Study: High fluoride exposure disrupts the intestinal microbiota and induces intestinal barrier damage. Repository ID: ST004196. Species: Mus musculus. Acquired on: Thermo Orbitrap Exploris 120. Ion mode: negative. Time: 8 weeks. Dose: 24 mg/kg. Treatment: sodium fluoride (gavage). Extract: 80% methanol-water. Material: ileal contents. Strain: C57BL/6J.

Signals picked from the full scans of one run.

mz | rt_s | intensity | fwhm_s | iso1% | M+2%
146.9383 | 6 | 1.8e6 | 8 | - | -
88.9879 | 14 | 2.2e6 | 2 | - | -
75.0086 | 16 | 1.6e6 | 15 | - | -
88.9878 | 16 | 1.9e6 | 6 | - | -
117.0190 | 18 | 4.1e5 | 1 | - | -
88.9878 | 23 | 1.5e6 | 5 | - | -
87.0086 | 24 | 1.8e6 | 23 | - | -
75.0086 | 27 | 1.6e6 | 12 | - | -
88.9878 | 27 | 1.6e6 | 3 | - | -
146.9383 | 29 | 1.8e6 | 18 | - | -
294.8793 | 29 | 6.7e5 | 2 | 17 | 38
170.8328 | 30 | 8.6e5 | 1 | - | -
172.8300 | 30 | 5.8e5 | 1 | - | -
168.8358 | 30 | 5.3e5 | 1 | - | -
304.9079 | 30 | 3.2e6 | 3 | 17 | -
148.9494 | 30 | 1.2e6 | 4 | 13 | 42
275.9053 | 30 | 9.5e5 | 3 | 10 | 13
175.9684 | 30 | 3.6e5 | 4 | - | -
389.8853 | 30 | 6.3e5 | 3 | 37 | -
264.9266 | 31 | 2.1e6 | 3 | - | -
376.9092 | 31 | 1.3e6 | 3 | - | -
203.0044 | 31 | 4.1e5 | 3 | - | -
490.8894 | 31 | 3.9e5 | 3 | 46 | -
504.8727 | 31 | 3.9e5 | 3 | 51 | -
418.8884 | 31 | 1.8e6 | 3 | 33 | 45
378.9065 | 31 | 9.4e5 | 3 | 33 | 26
377.9103 | 31 | 5.6e5 | 3 | - | -
114.9885 | 31 | 4.5e5 | 3 | - | -
732.3784 | 31 | 4.4e5 | 2 | - | -
503.8661 | 31 | 3.6e5 | 3 | - | -
615.8997 | 31 | 1.9e6 | 2 | - | -
730.8781 | 31 | 1.8e6 | 3 | 49 | -
558.9093 | 31 | 9.5e5 | 3 | - | -
560.9081 | 31 | 6.9e5 | 3 | 53 | 35
773.8695 | 31 | 4.2e5 | 1 | 101 | -
430.8775 | 31 | 3.7e5 | 3 | 41 | -
605.8795 | 31 | 3.6e5 | 2 | - | -
473.9248 | 31 | 2.9e6 | 3 | - | -
474.9217 | 31 | 2.8e6 | 3 | 44 | -
588.9027 | 31 | 2.8e6 | 2 | 55 | -
587.9049 | 31 | 2.5e6 | 3 | - | -
614.8985 | 31 | 1.9e6 | 3 | - | -
130.9833 | 31 | 1.9e6 | 4 | - | -
729.8797 | 31 | 1.7e6 | 2 | - | -
731.8789 | 31 | 1.4e6 | 2 | 49 | 30
728.8789 | 31 | 1.3e6 | 3 | - | -
312.9023 | 31 | 1.0e6 | 3 | 17 | 82
844.8582 | 31 | 8.5e5 | 2 | 73 | 61
306.9071 | 31 | 7.9e5 | 3 | - | -
426.8820 | 31 | 6.7e5 | 3 | 34 | 79
843.8593 | 31 | 5.4e5 | 2 | 69 | -
700.8841 | 31 | 5.3e5 | 2 | - | -
632.8744 | 31 | 4.9e5 | 2 | 58 | 37
681.3776 | 31 | 4.8e5 | 1 | - | -
602.4008 | 31 | 4.5e5 | 2 | - | -
729.3795 | 31 | 4.5e5 | 2 | - | -
290.9490 | 31 | 4.3e5 | 3 | - | -
786.8683 | 31 | 4.2e5 | 2 | 105 | -
542.8969 | 31 | 4.1e5 | 2 | - | -
506.8707 | 31 | 4.0e5 | 3 | 36 | -
588.4040 | 31 | 4.0e5 | 2 | - | -
540.8973 | 31 | 3.9e5 | 2 | - | -
587.4045 | 31 | 3.7e5 | 2 | - | -
901.8474 | 31 | 3.6e5 | 2 | 59 | 56
603.4021 | 31 | 3.6e5 | 1 | - | -
586.9039 | 32 | 2.9e6 | 3 | - | -
616.8975 | 32 | 2.1e6 | 3 | 49 | 30
244.9634 | 32 | 1.9e6 | 3 | 26 | 30
276.9525 | 32 | 1.8e6 | 3 | - | -
289.9485 | 32 | 1.3e6 | 4 | - | -
602.8793 | 32 | 1.1e6 | 2 | 59 | 78
672.8891 | 32 | 9.1e5 | 2 | 84 | -
746.8550 | 32 | 8.9e5 | 2 | 60 | 30
532.8704 | 32 | 8.6e5 | 3 | 34 | 56
630.8755 | 32 | 8.0e5 | 2 | - | -
559.9101 | 32 | 8.0e5 | 2 | - | -
730.3791 | 32 | 7.2e5 | 2 | - | -
358.9433 | 32 | 5.6e5 | 3 | - | -
631.8757 | 32 | 5.4e5 | 2 | - | -
701.8846 | 32 | 5.2e5 | 3 | 44 | -
672.3895 | 32 | 4.9e5 | 2 | - | -
795.8594 | 32 | 4.8e5 | 3 | 63 | -
958.8379 | 32 | 4.7e5 | 2 | 88 | 70
520.8916 | 32 | 4.3e5 | 2 | - | -
680.3786 | 32 | 3.9e5 | 2 | - | -
688.8648 | 32 | 3.8e5 | 1 | - | -
716.8835 | 32 | 3.7e5 | 2 | 63 | -
492.8876 | 32 | 3.6e5 | 3 | - | -
745.8565 | 32 | 5.2e5 | 3 | - | -
316.8977 | 32 | 4.5e5 | 3 | - | -
406.9099 | 32 | 3.6e5 | 2 | - | -
422.8847 | 32 | 3.6e5 | 3 | - | -
601.0185 | 32 | 1.4e6 | 1 | - | -
263.9304 | 32 | 1.1e6 | 3 | - | -
603.0168 | 32 | 1.0e6 | 1 | - | -
602.0195 | 32 | 8.7e5 | 1 | - | -
265.9276 | 32 | 5.0e5 | 3 | - | -
266.9239 | 32 | 4.1e5 | 3 | - | -
373.0579 | 33 | 3.1e6 | 1 | 27 | 24
487.0381 | 33 | 2.5e6 | 1 | 50 | 39
490.0378 | 33 | 5.6e5 | 1 | - | -
375.1246 | 33 | 3.9e5 | 1 | - | -
470.9031 | 33 | 2.2e6 | 1 | - | -
356.9227 | 33 | 2.2e6 | 1 | - | -
441.0453 | 33 | 1.4e6 | 1 | - | -
426.9308 | 33 | 1.4e6 | 1 | 44 | -
307.1503 | 33 | 1.1e6 | 2 | 14 | -
222.0368 | 33 | 1.0e6 | 1 | - | -
268.0419 | 33 | 8.9e5 | 1 | - | -
287.0839 | 33 | 4.9e5 | 1 | - | -
569.9064 | 33 | 4.2e5 | 1 | - | -
424.9093 | 33 | 2.2e6 | 1 | - | -
590.9006 | 33 | 2.2e6 | 1 | - | -
658.8878 | 33 | 1.8e6 | 1 | 54 | 55
242.9432 | 33 | 1.8e6 | 2 | - | -
327.0652 | 33 | 1.5e6 | 1 | - | -
509.0326 | 33 | 1.5e6 | 1 | - | -
591.9017 | 33 | 1.4e6 | 1 | - | -
592.8987 | 33 | 1.3e6 | 1 | - | -
336.0291 | 33 | 1.2e6 | 1 | - | -
577.0204 | 33 | 1.1e6 | 1 | - | -
355.0708 | 33 | 6.1e5 | 1 | - | -
508.8711 | 33 | 4.3e5 | 1 | - | -
290.0239 | 33 | 4.2e5 | 1 | - | -
607.8783 | 33 | 3.6e5 | 2 | - | -
680.8820 | 33 | 2.4e6 | 1 | 39 | 34
310.9291 | 33 | 2.0e6 | 2 | - | -
463.0398 | 33 | 1.7e6 | 2 | - | -
748.8694 | 33 | 1.7e6 | 1 | - | -
492.8965 | 33 | 1.7e6 | 1 | - | -
531.0274 | 33 | 1.5e6 | 1 | - | -
628.8706 | 33 | 1.4e6 | 1 | - | -
696.8573 | 33 | 1.4e6 | 1 | - | -
560.8834 | 33 | 1.4e6 | 1 | - | -
395.0524 | 33 | 1.3e6 | 1 | - | -
645.0075 | 33 | 9.9e5 | 1 | - | -
726.8748 | 33 | 9.4e5 | 1 | - | -
404.0167 | 33 | 8.1e5 | 1 | - | -
794.8623 | 33 | 5.9e5 | 3 | - | -
352.9110 | 33 | 5.8e5 | 1 | - | -
375.1377 | 33 | 5.4e5 | 3 | - | -
358.0110 | 33 | 4.5e5 | 2 | - | -
423.0583 | 33 | 4.4e5 | 1 | - | -
750.8702 | 33 | 3.7e5 | 1 | - | -
599.0148 | 34 | 1.5e6 | 1 | - | -
667.0019 | 34 | 1.4e6 | 1 | - | -
472.0043 | 34 | 1.1e6 | 2 | - | -
734.9892 | 34 | 1.0e6 | 1 | - | -
764.8434 | 34 | 7.9e5 | 2 | - | -
802.9763 | 34 | 7.1e5 | 1 | - | -
539.9915 | 34 | 7.0e5 | 2 | - | -
816.8571 | 34 | 6.8e5 | 2 | - | -
675.9659 | 34 | 5.9e5 | 1 | - | -
832.8312 | 34 | 5.8e5 | 2 | - | -
607.9786 | 34 | 5.7e5 | 1 | - | -
288.1193 | 34 | 5.4e5 | 2 | - | -
870.9630 | 34 | 4.9e5 | 1 | - | -
491.0463 | 34 | 4.8e5 | 1 | - | -
750.9635 | 34 | 4.2e5 | 1 | - | -
102.9566 | 34 | 3.9e5 | 3 | - | -
443.1249 | 34 | 3.9e5 | 2 | - | -
402.8838 | 34 | 3.7e5 | 2 | - | -
650.8639 | 34 | 2.9e6 | 2 | 20 | 23
514.8896 | 34 | 2.9e6 | 2 | 17 | 18
446.9022 | 34 | 2.7e6 | 2 | 21 | 18
718.8510 | 34 | 2.6e6 | 2 | 25 | 23
770.8638 | 34 | 2.6e6 | 1 | 32 | 14
838.8509 | 34 | 1.4e6 | 1 | 30 | -
922.8109 | 34 | 9.2e5 | 1 | - | -
906.8372 | 34 | 7.6e5 | 1 | - | -
892.9573 | 34 | 7.0e5 | 1 | - | -
744.8564 | 34 | 6.9e5 | 1 | - | -
880.8307 | 34 | 6.9e5 | 1 | - | -
349.0593 | 34 | 6.7e5 | 2 | - | -
462.8771 | 34 | 6.0e5 | 2 | - | -
682.9769 | 34 | 4.4e5 | 1 | - | -
974.8235 | 34 | 4.3e5 | 2 | - | -
710.8642 | 34 | 4.3e5 | 1 | - | -
614.9894 | 34 | 4.3e5 | 1 | - | -
326.9023 | 34 | 4.2e5 | 2 | - | -
812.8425 | 34 | 4.1e5 | 1 | - | -
374.9054 | 34 | 4.0e5 | 2 | - | -
818.9492 | 34 | 4.0e5 | 1 | - | -
946.8079 | 34 | 3.6e5 | 1 | - | -
290.0363 | 34 | 2.3e6 | 3 | - | -
786.8385 | 34 | 2.0e6 | 2 | 24 | 18
789.8479 | 34 | 1.5e6 | 1 | 29 | -
854.8249 | 34 | 1.4e6 | 2 | 27 | 23
621.0089 | 34 | 1.4e6 | 2 | - | -
755.8547 | 34 | 1.4e6 | 1 | - | -
688.9962 | 34 | 1.4e6 | 2 | - | -
687.8676 | 34 | 1.3e6 | 1 | - | -
721.8605 | 34 | 1.3e6 | 1 | 30 | -
679.8810 | 34 | 1.3e6 | 2 | - | -
485.0339 | 34 | 1.2e6 | 2 | - | -
553.0216 | 34 | 1.2e6 | 2 | - | -
598.8517 | 34 | 1.1e6 | 2 | - | -
765.9467 | 34 | 1.0e6 | 2 | - | -
756.9834 | 34 | 1.0e6 | 2 | - | -
394.8897 | 34 | 9.7e5 | 2 | - | -
653.8736 | 34 | 9.6e5 | 1 | - | -
823.8418 | 34 | 9.5e5 | 1 | - | -
734.8257 | 34 | 9.3e5 | 2 | - | -
695.8543 | 34 | 8.9e5 | 1 | - | -
645.8858 | 34 | 8.8e5 | 1 | - | -
530.8647 | 34 | 8.5e5 | 2 | - | -
417.0468 | 34 | 8.4e5 | 2 | - | -
713.8735 | 34 | 8.3e5 | 1 | - | -
824.9709 | 34 | 8.1e5 | 2 | - | -
747.8680 | 34 | 8.0e5 | 2 | - | -
772.9570 | 34 | 7.9e5 | 1 | - | -
636.9822 | 34 | 7.8e5 | 1 | - | -
778.8507 | 34 | 7.3e5 | 1 | 66 | -
815.8555 | 34 | 7.0e5 | 2 | - | -
781.8629 | 34 | 6.2e5 | 1 | - | -
891.8289 | 34 | 5.7e5 | 1 | - | -
846.8373 | 34 | 5.5e5 | 1 | - | -
826.8518 | 34 | 5.5e5 | 1 | - | -
802.8117 | 34 | 5.4e5 | 2 | - | -
901.9218 | 34 | 4.6e5 | 1 | - | -
908.9320 | 34 | 4.4e5 | 1 | - | -
306.9184 | 34 | 4.4e5 | 2 | - | -
756.3561 | 34 | 3.7e5 | 1 | - | -
447.9927 | 34 | 3.7e5 | 1 | - | -
358.0234 | 35 | 3.1e6 | 2 | - | -
860.8458 | 35 | 2.5e6 | 2 | 18 | -
944.8067 | 35 | 2.1e6 | 1 | - | -
493.9986 | 35 | 2.1e6 | 2 | - | -
698.8640 | 35 | 2.0e6 | 1 | 28 | -
774.8384 | 35 | 1.8e6 | 1 | - | -
766.8514 | 35 | 1.7e6 | 1 | 28 | -
309.0785 | 35 | 1.6e6 | 2 | - | -
732.8575 | 35 | 1.6e6 | 1 | - | -
664.8703 | 35 | 1.5e6 | 2 | - | -
629.9731 | 35 | 1.5e6 | 2 | - | -
630.8763 | 35 | 1.5e6 | 2 | - | -
800.8447 | 35 | 1.5e6 | 1 | 33 | -
690.8770 | 35 | 1.5e6 | 1 | - | -
697.9602 | 35 | 1.4e6 | 2 | - | -
706.8505 | 35 | 1.4e6 | 1 | - | -
445.0532 | 35 | 1.3e6 | 2 | - | -
928.8331 | 35 | 1.1e6 | 2 | - | -
622.8900 | 35 | 1.1e6 | 1 | - | -
758.8650 | 35 | 1.1e6 | 1 | 32 | -
868.8323 | 35 | 1.1e6 | 1 | - | -
581.0274 | 35 | 1.0e6 | 2 | - | -
842.8256 | 35 | 1.0e6 | 1 | 36 | -
834.8381 | 35 | 1.0e6 | 1 | - | -
714.8379 | 35 | 9.8e5 | 1 | - | -
797.8356 | 35 | 9.5e5 | 1 | - | -
763.8424 | 35 | 9.4e5 | 1 | - | -
960.7760 | 35 | 8.9e5 | 1 | - | -
638.8633 | 35 | 8.8e5 | 1 | - | -
666.8385 | 35 | 8.6e5 | 2 | - | -
729.8483 | 35 | 8.2e5 | 1 | - | -
645.9464 | 35 | 8.2e5 | 2 | - | -
902.8252 | 35 | 8.1e5 | 1 | - | -
857.8350 | 35 | 7.9e5 | 2 | - | -
850.8953 | 35 | 7.4e5 | 1 | - | -
704.9701 | 35 | 7.0e5 | 1 | - | -
833.9337 | 35 | 6.6e5 | 1 | - | -
840.9438 | 35 | 6.5e5 | 1 | - | -
441.9849 | 35 | 6.5e5 | 2 | - | -
865.8231 | 35 | 6.4e5 | 1 | - | -
380.0054 | 35 | 6.2e5 | 2 | - | -
996.8197 | 35 | 6.1e5 | 1 | - | -
936.8185 | 35 | 6.0e5 | 1 | - | -
850.8124 | 35 | 5.8e5 | 1 | - | -
849.9082 | 35 | 5.5e5 | 1 | - | -
717.0020 | 35 | 5.4e5 | 2 | - | -
281.0724 | 35 | 5.3e5 | 2 | - | -
661.8612 | 35 | 5.3e5 | 1 | - | -
568.9955 | 35 | 5.0e5 | 2 | - | -
196.9466 | 35 | 4.9e5 | 2 | - | -
244.0311 | 35 | 4.6e5 | 3 | - | -
758.8194 | 35 | 4.5e5 | 2 | - | -
699.3658 | 35 | 4.5e5 | 1 | 126 | -
72.9877 | 35 | 4.4e5 | 1 | - | -
753.3946 | 35 | 4.3e5 | 1 | - | -
839.8983 | 35 | 4.2e5 | 1 | - | -
784.9893 | 35 | 4.2e5 | 1 | - | -
620.8442 | 35 | 3.1e6 | 1 | - | -
688.8319 | 35 | 3.0e6 | 1 | 13 | 19
756.8185 | 35 | 2.9e6 | 1 | - | -
484.8695 | 35 | 2.9e6 | 2 | - | -
128.9593 | 35 | 2.6e6 | 2 | - | -
426.0113 | 35 | 2.3e6 | 2 | 14 | -
241.0914 | 35 | 2.3e6 | 3 | - | -
824.8045 | 35 | 2.2e6 | 1 | - | -
561.9865 | 35 | 1.8e6 | 2 | - | -
377.0656 | 35 | 1.7e6 | 2 | - | -
892.7907 | 35 | 1.6e6 | 1 | - | -
416.8823 | 35 | 1.6e6 | 2 | - | -
348.8947 | 35 | 1.2e6 | 2 | - | -
513.0405 | 35 | 1.2e6 | 2 | - | -
713.9338 | 35 | 1.2e6 | 1 | - | -
649.0148 | 35 | 9.8e5 | 2 | - | -
782.8257 | 35 | 9.1e5 | 1 | - | -
577.9603 | 35 | 8.3e5 | 2 | - | -
781.9194 | 35 | 8.3e5 | 2 | - | -
312.0184 | 35 | 7.2e5 | 2 | - | -
704.8056 | 35 | 7.1e5 | 1 | - | -
509.9730 | 35 | 6.9e5 | 2 | - | -
772.7925 | 35 | 6.8e5 | 1 | - | -
918.8003 | 35 | 6.7e5 | 1 | - | -
680.8441 | 35 | 6.1e5 | 1 | - | -
373.9976 | 35 | 5.9e5 | 2 | - | -
554.8557 | 35 | 5.7e5 | 1 | - | -
486.8683 | 35 | 5.6e5 | 1 | - | -
664.9889 | 35 | 5.6e5 | 1 | - | -
597.0013 | 35 | 5.2e5 | 1 | - | -
461.0267 | 35 | 5.1e5 | 1 | - | -
622.8434 | 35 | 5.1e5 | 1 | - | -
737.8340 | 35 | 4.9e5 | 1 | - | -
646.8516 | 35 | 4.6e5 | 2 | - | -
636.8177 | 35 | 4.2e5 | 1 | - | -
529.0143 | 35 | 4.1e5 | 1 | - | -
852.9775 | 35 | 4.0e5 | 1 | - | -
501.0081 | 35 | 4.0e5 | 1 | - | -
756.9008 | 35 | 4.0e5 | 1 | - | -
393.0396 | 35 | 3.9e5 | 2 | - | -
173.1040 | 35 | 1.1e6 | 4 | - | -
732.9756 | 35 | 5.1e5 | 1 | - | -
266.9318 | 35 | 4.4e5 | 1 | - | -
611.8936 | 35 | 3.6e5 | 2 | - | -
375.9841 | 35 | 3.2e6 | 1 | - | -
307.9969 | 35 | 3.1e6 | 1 | - | -
335.0078 | 35 | 2.3e6 | 1 | - | -
402.9949 | 35 | 2.3e6 | 1 | - | -
443.9718 | 35 | 2.2e6 | 1 | - | -
470.9828 | 35 | 1.7e6 | 1 | - | -
484.9983 | 35 | 1.5e6 | 1 | - | -
753.1280 | 35 | 1.3e6 | 1 | - | -
459.9451 | 35 | 1.2e6 | 1 | - | -
324.1170 | 35 | 5.9e5 | 2 | - | -
349.0233 | 36 | 2.9e6 | 1 | - | -
327.9690 | 36 | 2.9e6 | 1 | - | -
523.0885 | 36 | 2.8e6 | 1 | - | -
240.0097 | 36 | 2.4e6 | 1 | - | -
847.1932 | 36 | 2.4e6 | 1 | - | -
417.0106 | 36 | 2.4e6 | 1 | - | -
267.0206 | 36 | 2.3e6 | 1 | - | -
265.1036 | 36 | 1.5e6 | 3 | - | -
221.9991 | 36 | 1.1e6 | 1 | - | -
941.2593 | 36 | 8.3e5 | 2 | - | -
915.1815 | 36 | 8.2e5 | 1 | - | -
591.0759 | 36 | 7.3e5 | 1 | - | -
281.0864 | 36 | 6.8e5 | 1 | - | -
471.0749 | 36 | 5.8e5 | 1 | - | -
571.1482 | 36 | 5.5e5 | 1 | - | -
259.9818 | 36 | 2.9e6 | 1 | - | -
194.1030 | 36 | 2.8e6 | 1 | - | -
186.0380 | 36 | 2.6e6 | 1 | - | -
272.0858 | 36 | 2.6e6 | 1 | - | -
258.0703 | 36 | 1.8e6 | 1 | - | -
409.0959 | 36 | 1.2e6 | 1 | - | -
346.0293 | 36 | 1.0e6 | 1 | - | -
200.0173 | 36 | 9.1e5 | 1 | - | -
310.0625 | 36 | 6.9e5 | 1 | - | -
795.1804 | 36 | 6.1e5 | 1 | - | -
865.2548 | 36 | 5.7e5 | 1 | - | -
383.1186 | 36 | 4.2e5 | 1 | - | -
665.2126 | 36 | 3.0e6 | 2 | 28 | -
473.1615 | 36 | 3.0e6 | 1 | - | -
278.0422 | 36 | 2.7e6 | 1 | - | -
279.0259 | 36 | 2.6e6 | 1 | - | -
563.1819 | 36 | 2.4e6 | 2 | 24 | -
873.2710 | 36 | 2.4e6 | 3 | - | -
696.1626 | 36 | 2.2e6 | 1 | 28 | -
242.0753 | 36 | 1.8e6 | 1 | - | -
265.0470 | 36 | 1.8e6 | 1 | - | -
797.2664 | 36 | 1.8e6 | 2 | - | -
334.1249 | 36 | 1.6e6 | 1 | - | -
338.9906 | 36 | 1.3e6 | 1 | - | -
635.2142 | 36 | 1.3e6 | 2 | - | -
273.1119 | 36 | 1.3e6 | 1 | - | -
214.0329 | 36 | 1.2e6 | 1 | - | -
269.0872 | 36 | 1.2e6 | 2 | - | -
608.2032 | 36 | 1.2e6 | 2 | - | -
555.1651 | 36 | 1.1e6 | 1 | - | -
332.1490 | 36 | 1.1e6 | 1 | - | -
770.2552 | 36 | 9.0e5 | 1 | - | -
496.1771 | 36 | 8.5e5 | 1 | - | -
346.1643 | 36 | 8.2e5 | 1 | - | -
860.3244 | 36 | 8.1e5 | 1 | - | -
315.0238 | 36 | 7.9e5 | 1 | - | -
602.0973 | 36 | 6.9e5 | 1 | - | -
536.2187 | 36 | 6.4e5 | 1 | - | -
221.0663 | 36 | 5.4e5 | 2 | - | -
698.2715 | 36 | 4.8e5 | 1 | - | -
820.2349 | 36 | 3.8e5 | 2 | - | -
534.1102 | 36 | 2.9e6 | 1 | 15 | -
811.2819 | 36 | 2.8e6 | 2 | - | -
461.1501 | 36 | 2.6e6 | 2 | - | -
649.2294 | 36 | 2.3e6 | 2 | - | -
321.0843 | 36 | 2.0e6 | 1 | - | -
417.9994 | 36 | 1.6e6 | 1 | - | -
389.1305 | 36 | 1.5e6 | 2 | - | -
79.0250 | 36 | 1.1e6 | 2 | - | -
373.1751 | 36 | 1.0e6 | 1 | - | -
